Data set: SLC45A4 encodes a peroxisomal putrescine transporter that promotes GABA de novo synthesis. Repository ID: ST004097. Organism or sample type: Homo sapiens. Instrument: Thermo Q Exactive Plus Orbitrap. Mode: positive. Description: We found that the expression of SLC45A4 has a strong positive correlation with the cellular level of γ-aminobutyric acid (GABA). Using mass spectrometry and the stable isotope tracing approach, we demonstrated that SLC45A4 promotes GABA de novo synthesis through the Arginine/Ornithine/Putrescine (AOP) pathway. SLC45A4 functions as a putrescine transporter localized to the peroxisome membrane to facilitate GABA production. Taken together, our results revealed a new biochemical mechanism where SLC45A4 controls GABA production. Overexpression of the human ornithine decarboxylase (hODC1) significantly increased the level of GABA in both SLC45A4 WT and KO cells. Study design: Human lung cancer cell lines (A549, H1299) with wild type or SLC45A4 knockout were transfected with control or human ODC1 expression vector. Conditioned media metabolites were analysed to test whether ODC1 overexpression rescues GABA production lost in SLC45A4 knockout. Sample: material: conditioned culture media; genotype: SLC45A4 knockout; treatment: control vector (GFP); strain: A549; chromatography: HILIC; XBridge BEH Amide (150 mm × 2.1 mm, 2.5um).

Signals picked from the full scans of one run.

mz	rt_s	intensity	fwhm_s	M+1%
593.938	160	6.5e4	2	-
574.912	160	6.4e4	2	-
512.896	160	5.9e4	2	-
668.822	160	5.8e4	3	-
577.872	160	5.8e4	5	-
591.938	160	5.5e4	2	-
495.868	160	5.4e4	5	-
586.964	160	5.1e4	2	-
176.997	160	9.0e4	69	-
595.912	160	5.9e4	5	-
393.298	160	4.4e4	62	-
403.101	160	4.2e4	64	-
199.073	160	3.8e4	77	-
227.991	160	5.8e4	63	-
216.028	160	3.9e4	48	-
354.264	161	4.0e4	84	-
284.185	162	3.7e4	12	-
162.907	162	9.2e4	62	-
268.104	162	3.9e4	7	-
121.065	163	4.5e4	64	-
402.233	163	3.9e4	16	-
204.102	164	5.0e4	16	-
595.935	169	1.3e5	2	-
567.941	169	3.7e4	1	-
555.890	169	6.4e4	5	-
528.180	170	5.5e4	11	-
588.959	172	2.1e5	1	-
619.882	172	2.0e5	2	-
540.890	172	8.0e4	2	-
213.153	172	3.9e4	4	-
128.954	174	4.9e4	59	-
159.970	174	5.2e4	68	-
338.108	175	3.9e4	64	-
163.983	175	3.9e4	66	-
612.941	176	4.7e4	1	-
550.915	176	4.7e4	4	-
580.909	176	4.0e4	4	-
478.860	176	4.0e4	4	-
612.942	179	4.0e4	2	-
246.170	180	8.3e4	14	-
